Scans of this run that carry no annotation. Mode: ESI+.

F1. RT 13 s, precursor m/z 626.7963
* 112.8958, 100
* 114.8930, 33
* 116.8895, 8
* 180.9006, 7
* 198.8627, 12
* 212.8441, 17
* 228.8923, 8
* 232.8064, 7
* 238.8457, 7
* 260.8438, 18
* 286.8597, 7
* 288.7668, 8
* 290.7665, 7
* 296.8215, 8
* 302.8274, 16
* 304.7401, 8
* 304.8243, 11
* 314.7920, 12
* 318.8024, 8
* 322.8396, 11
* 328.8473, 9
* 336.7754, 9
* 338.7997, 8
* 340.8036, 13
* 344.8087, 9
* 354.7799, 7
* 360.7990, 8
* 362.8333, 7
* 386.8080, 8
* 394.7334, 7
* 396.7682, 14
* 402.7808, 8
* 414.8126, 7
* 454.8141, 7
* 496.7873, 7
* 624.0341, 7

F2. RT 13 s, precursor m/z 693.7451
* 112.8954, 39
* 114.8922, 22
* 116.8912, 7
* 119.1038, 100
* 120.1086, 6
* 133.9886, 16
* 135.9893, 7
* 155.0803, 80
* 156.0818, 5
* 157.0771, 36
* 196.8778, 9
* 217.0800, 8
* 275.9267, 10
* 286.7734, 7
* 288.7695, 10
* 306.7347, 5
* 311.9038, 19
* 312.7892, 13
* 312.9849, 7
* 313.9052, 10
* 314.7876, 7
* 315.9539, 8
* 346.7342, 6
* 348.8541, 6
* 370.7532, 20
* 372.7488, 17
* 382.7701, 6
* 383.9972, 6
* 386.8089, 5
* 390.7208, 6
* 404.6844, 6
* 406.8151, 6
* 408.0043, 6
* 408.6809, 5
* 408.8135, 5
* 413.8425, 5

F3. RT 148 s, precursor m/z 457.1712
* 129.1026, 6
* 217.1056, 4
* 230.0734, 4
* 243.1132, 9
* 261.1312, 10
* 287.1427, 4
* 305.1530, 8
* 307.0803, 33
* 325.0872, 7
* 349.1847, 53
* 350.1862, 12
* 351.1137, 4
* 369.1178, 17
* 370.1237, 5
* 413.1430, 8
* 457.1699, 100

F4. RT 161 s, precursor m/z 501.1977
* 80.9465, 3
* 84.0810, 2
* 86.0982, 2
* 129.1013, 4
* 157.1326, 3
* 199.0967, 2
* 215.1353, 3
* 237.0422, 3
* 258.1436, 3
* 261.1290, 8
* 281.0668, 4
* 305.1596, 8
* 306.1662, 2
* 307.0808, 17
* 308.0811, 2
* 325.0926, 11
* 331.1700, 3
* 349.1838, 10
* 351.1118, 9
* 369.1180, 10
* 370.1227, 3
* 375.1964, 4
* 393.2119, 41
* 394.2101, 11
* 395.1383, 4
* 395.2155, 3
* 413.1483, 7
* 439.1529, 2
* 457.1704, 7
* 501.1976, 100

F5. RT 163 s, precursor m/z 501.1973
* 86.1003, 7
* 129.1000, 12
* 130.0845, 6
* 156.0767, 7
* 157.1320, 6
* 201.1220, 6
* 261.1286, 6
* 263.0627, 5
* 307.0811, 16
* 325.0962, 23
* 326.0970, 7
* 369.1212, 20
* 393.2096, 57
* 394.2205, 8
* 413.1346, 7
* 501.1984, 100

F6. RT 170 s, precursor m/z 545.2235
* 129.1009, 4
* 136.0767, 6
* 168.1106, 3
* 173.1286, 3
* 215.1385, 5
* 261.1272, 4
* 305.1585, 4
* 307.0826, 12
* 308.0836, 3
* 325.0911, 7
* 351.1110, 13
* 369.1164, 7
* 395.1298, 4
* 413.1390, 4
* 437.2368, 33
* 438.2489, 5
* 439.1616, 6
* 439.2349, 3
* 457.1779, 8
* 510.2750, 3
* 545.2222, 100

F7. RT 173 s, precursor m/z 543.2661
* 70.0655, 21
* 72.0813, 5
* 89.0595, 4
* 110.0718, 48
* 111.0724, 7
* 129.1041, 4
* 153.0210, 7
* 166.0595, 7
* 167.0880, 5
* 173.1347, 4
* 185.1636, 6
* 187.0721, 6
* 187.1099, 4
* 195.0867, 15
* 197.0481, 5
* 200.1363, 5
* 212.1136, 4
* 237.1364, 5
* 240.1394, 4
* 279.1340, 100
* 280.1369, 27
* 292.2167, 4
* 307.0774, 7
* 318.1962, 6
* 322.1480, 5
* 324.1297, 10
* 336.2019, 22
* 337.2026, 6
* 373.1436, 7
* 437.2387, 7
* 439.1564, 24
* 440.1731, 10
* 510.1986, 11
* 522.2668, 4

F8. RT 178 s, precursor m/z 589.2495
* 71.0695, 4
* 86.0966, 4
* 129.1031, 4
* 158.0931, 4
* 173.1237, 4
* 201.1228, 4
* 281.0812, 4
* 307.0821, 10
* 325.0886, 5
* 331.1791, 4
* 349.1829, 4
* 351.1092, 9
* 352.1151, 4
* 369.1246, 8
* 393.2057, 7
* 395.1298, 7
* 413.1501, 8
* 439.1707, 5
* 481.2606, 31
* 482.2635, 9
* 501.1992, 8
* 545.2199, 4
* 589.2492, 100

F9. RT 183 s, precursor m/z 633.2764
* 133.0891, 4
* 155.0210, 3
* 227.1106, 4
* 307.0840, 8
* 351.1098, 8
* 369.1220, 6
* 395.1307, 4
* 439.1552, 4
* 457.1597, 4
* 457.2265, 4
* 481.2666, 6
* 525.2880, 19
* 633.2756, 100

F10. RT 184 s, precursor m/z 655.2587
* 221.1287, 2
* 622.0301, 3
* 635.2831, 5
* 636.2731, 1
* 655.2599, 100

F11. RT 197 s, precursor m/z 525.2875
* 72.0821, 4
* 84.0829, 5
* 120.0786, 4
* 129.1022, 6
* 136.0759, 10
* 201.1245, 4
* 215.1397, 3
* 525.2881, 100

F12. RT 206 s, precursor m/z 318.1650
* 120.0801, 100
* 177.1091, 78
* 255.1114, 62

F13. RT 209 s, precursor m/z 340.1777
* 89.0602, 73
* 120.0792, 16
* 133.0855, 100
* 156.0744, 14
* 177.1116, 61
* 189.0420, 30
* 200.0996, 13
* 233.0679, 16
* 277.0947, 15
* 303.1416, 14
* 337.6741, 38
* 338.1733, 15
* 340.1761, 98

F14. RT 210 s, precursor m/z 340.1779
* 86.0975, 24
* 89.0594, 100
* 121.0676, 22
* 131.0730, 19
* 133.0854, 70
* 144.0761, 20
* 165.0490, 24
* 177.1126, 34
* 233.0660, 22
* 251.0768, 35
* 337.6708, 23
* 338.1738, 34
* 340.1789, 79

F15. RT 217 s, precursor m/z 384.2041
* 87.0450, 3
* 89.0598, 27
* 90.0647, 2
* 133.0853, 20
* 134.0885, 1
* 136.0744, 1
* 144.0768, 5
* 145.0179, 1
* 175.0943, 1
* 177.1107, 12
* 178.1165, 2
* 207.0520, 1
* 217.1043, 2
* 221.1384, 2
* 233.0689, 3
* 243.1204, 2
* 251.0814, 1
* 277.0963, 1
* 287.1464, 2
* 331.1720, 2
* 347.1663, 2
* 375.1988, 3
* 381.1917, 2
* 381.6974, 4
* 382.1954, 3
* 384.2035, 100

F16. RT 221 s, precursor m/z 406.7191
* 89.0600, 24
* 90.0635, 3
* 133.0857, 31
* 134.0888, 5
* 144.0764, 7
* 177.1115, 15
* 178.1149, 3
* 221.1374, 4
* 261.1268, 1
* 347.1660, 2
* 375.2002, 2
* 391.1942, 2
* 403.7097, 3
* 404.2101, 3
* 405.2074, 2
* 406.7183, 100

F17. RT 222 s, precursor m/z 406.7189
* 89.0595, 27
* 90.0622, 4
* 111.0413, 2
* 131.0686, 4
* 133.0855, 25
* 134.0886, 3
* 144.0762, 7
* 155.0681, 2
* 177.1115, 20
* 178.1156, 3
* 199.0933, 3
* 217.1011, 2
* 221.1345, 4
* 222.1421, 2
* 243.1185, 3
* 261.1239, 2
* 305.1582, 2
* 347.1641, 2
* 349.1792, 2
* 375.1934, 2
* 391.1942, 3
* 403.7071, 2
* 404.2100, 4
* 406.7180, 100

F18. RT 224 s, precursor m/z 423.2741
* 73.0289, 5
* 80.0542, 4
* 87.0447, 4
* 89.0598, 81
* 90.0624, 5
* 102.0673, 14
* 124.0800, 7
* 131.0697, 6
* 133.0853, 100
* 134.0882, 6
* 144.0762, 16
* 155.0982, 7
* 166.0911, 7
* 177.1113, 53
* 178.1165, 6
* 221.1382, 12
* 233.0699, 6
* 240.1105, 5
* 277.0937, 4
* 403.2101, 6
* 403.7086, 5

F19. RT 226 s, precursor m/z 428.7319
* 87.0465, 1
* 89.0592, 32
* 120.0797, 2
* 133.0852, 31
* 134.0899, 4
* 144.0776, 7
* 166.0895, 3
* 177.1118, 18
* 178.1140, 4
* 221.1378, 4
* 250.1595, 3
* 285.1929, 2
* 305.1585, 2
* 331.1735, 2
* 347.1701, 2
* 349.1868, 2
* 375.1982, 2
* 391.1899, 2
* 403.7095, 2
* 425.7247, 4
* 426.2216, 3
* 427.2216, 2
* 428.7318, 100

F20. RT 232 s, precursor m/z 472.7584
* 89.0597, 18
* 90.0631, 1
* 133.0855, 21
* 134.0894, 3
* 144.0763, 9
* 166.0891, 4
* 177.1116, 13
* 178.1159, 2
* 188.1018, 1
* 199.0933, 1
* 221.1378, 4
* 331.1747, 2
* 391.1958, 1
* 435.2199, 1
* 469.7485, 4
* 470.2518, 3
* 472.7576, 100

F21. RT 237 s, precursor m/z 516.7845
* 89.0598, 11
* 131.0692, 1
* 133.0854, 16
* 134.0888, 2
* 144.0764, 7
* 166.0898, 4
* 177.1117, 11
* 178.1150, 1
* 188.1024, 1
* 221.1380, 3
* 287.1447, 1
* 513.2722, 1
* 513.7756, 3
* 514.2786, 2
* 516.7844, 100

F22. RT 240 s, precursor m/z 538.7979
* 89.0595, 10
* 133.0854, 12
* 134.0888, 1
* 144.0762, 6
* 166.0892, 4
* 177.1113, 8
* 178.1150, 1
* 188.1018, 1
* 221.1380, 2
* 535.7886, 2
* 538.7973, 100

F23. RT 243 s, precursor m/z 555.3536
* 80.0546, 5
* 89.0598, 69
* 102.0680, 16
* 124.0802, 9
* 131.0701, 7
* 133.0853, 100
* 134.0886, 6
* 144.0766, 30
* 146.0930, 6
* 155.0984, 9
* 166.0891, 17
* 177.1114, 59
* 188.1019, 8
* 221.1382, 21

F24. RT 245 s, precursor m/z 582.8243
* 87.0442, 1
* 89.0594, 14
* 102.0675, 2
* 117.0890, 1
* 124.0809, 2
* 131.0694, 1
* 133.0852, 24
* 134.0884, 2
* 144.0764, 8
* 146.0935, 1
* 155.0982, 1
* 166.0896, 6
* 177.1117, 13
* 178.1155, 1
* 188.1035, 2
* 210.1143, 1
* 221.1372, 3
* 579.3131, 1
* 579.8183, 2
* 582.8240, 100

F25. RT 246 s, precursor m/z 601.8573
* 89.0596, 59
* 90.0635, 4
* 102.0676, 6
* 124.0799, 6
* 131.0696, 6
* 133.0855, 100
* 134.0889, 9
* 144.0764, 36
* 146.0936, 7
* 155.0991, 8
* 166.0895, 28
* 175.0947, 5
* 177.1111, 57
* 178.1158, 5
* 188.1032, 12
* 210.1160, 7
* 221.1372, 19
* 265.1639, 6

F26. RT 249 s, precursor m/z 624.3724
* 89.0596, 4
* 133.0855, 9
* 477.9897, 4
* 540.0056, 10
* 622.0286, 100

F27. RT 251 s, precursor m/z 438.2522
* 89.0597, 84
* 131.0685, 9
* 133.0858, 100
* 139.0500, 12
* 144.0768, 34
* 166.0889, 21
* 174.0724, 13
* 177.1119, 55
* 189.0439, 9
* 196.0824, 13
* 221.1367, 9
* 233.0716, 13
* 277.0990, 13

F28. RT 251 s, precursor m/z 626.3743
* 89.0598, 17
* 102.0678, 5
* 133.0854, 29
* 144.0762, 5
* 177.1097, 8
* 477.9907, 5
* 541.0107, 12
* 622.0302, 6
* 623.0316, 100
* 624.0330, 27

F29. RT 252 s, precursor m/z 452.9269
* 89.0597, 74
* 110.0709, 20
* 124.0802, 11
* 133.0853, 100
* 144.0761, 39
* 156.0744, 16
* 161.0642, 13
* 166.0903, 17
* 174.0719, 14
* 177.1122, 72
* 196.0828, 11
* 221.1353, 16
* 233.0685, 15
* 243.1197, 12
* 404.2914, 17
* 450.2987, 28

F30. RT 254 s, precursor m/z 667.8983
* 73.0279, 4
* 80.0560, 7
* 87.0454, 4
* 89.0599, 51
* 102.0677, 8
* 120.0837, 7
* 124.0791, 20
* 129.1009, 4
* 131.0681, 8
* 133.0851, 100
* 134.0895, 11
* 144.0763, 11
* 155.0980, 11
* 159.0977, 5
* 166.0883, 27
* 175.0963, 10
* 177.1114, 64
* 178.1125, 6
* 188.1004, 13
* 210.1157, 7
* 219.1155, 5
* 221.1370, 18
* 222.1417, 5
* 232.1272, 7
* 265.1621, 4
* 435.2176, 4
* 479.2415, 7
* 622.0335, 5

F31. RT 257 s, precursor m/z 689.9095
* 89.0599, 78
* 117.0875, 14
* 124.0829, 26
* 131.0667, 11
* 133.0852, 100
* 134.0886, 18
* 144.0763, 29
* 155.0985, 25
* 159.0896, 19
* 166.0865, 13
* 177.1117, 49
* 198.1229, 11
* 220.9346, 12
* 221.1379, 21
* 265.1639, 24

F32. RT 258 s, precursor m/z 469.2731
* 89.0598, 11
* 102.0652, 5
* 119.0838, 5
* 133.0847, 22
* 144.0769, 7
* 221.1343, 5
* 345.1437, 100
* 346.1462, 23
* 347.1432, 5

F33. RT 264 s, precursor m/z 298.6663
* 70.9971, 6
* 91.0523, 12
* 98.0060, 29
* 105.0734, 6
* 117.0711, 29
* 120.0801, 20
* 129.0714, 14
* 133.0659, 11
* 138.0373, 100
* 139.0382, 12
* 155.0288, 9
* 156.0467, 13
* 159.1002, 5
* 169.0767, 6
* 195.0579, 13
* 250.1158, 7
* 250.1578, 76
* 251.1617, 15

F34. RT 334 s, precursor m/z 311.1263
* 142.9384, 100
* 144.9371, 10
* 311.1258, 27

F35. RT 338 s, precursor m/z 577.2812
* 142.9376, 23
* 311.1259, 100
* 312.1295, 15
* 313.1232, 6
* 329.1373, 5

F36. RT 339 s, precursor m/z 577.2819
* 142.9371, 20
* 311.1257, 100
* 312.1296, 16
* 313.1242, 4

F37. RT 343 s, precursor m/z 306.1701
* 136.9213, 100
* 154.9310, 39
* 172.9414, 26
* 190.9521, 13
* 261.1745, 5

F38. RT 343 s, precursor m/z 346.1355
* 120.9251, 4
* 136.9213, 100
* 138.9190, 6
* 154.9317, 64
* 172.9431, 28
* 174.9403, 6
* 190.9510, 20
* 305.1074, 6
* 341.1327, 11

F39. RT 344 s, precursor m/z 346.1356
* 136.9207, 100
* 154.9318, 62
* 156.9308, 5
* 172.9414, 26
* 190.9530, 13
* 243.1640, 4
* 305.1105, 6
* 341.1302, 7

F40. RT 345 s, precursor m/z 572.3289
* 120.9561, 60
* 133.0854, 6
* 142.9380, 24
* 289.1445, 96
* 290.1469, 12
* 311.1266, 100
* 329.1360, 6
* 569.3231, 8

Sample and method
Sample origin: Homo sapiens
Mass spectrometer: maXis
Preparation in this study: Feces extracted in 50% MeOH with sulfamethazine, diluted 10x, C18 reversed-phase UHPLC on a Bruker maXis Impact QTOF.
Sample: extract: 50% methanol; clinical group: HIV infection with opioid and methamphetamine addiction; method: C18 RP-UHPLC, Bruker maXis Impact; treatment: with buffer; material: feces
Dataset: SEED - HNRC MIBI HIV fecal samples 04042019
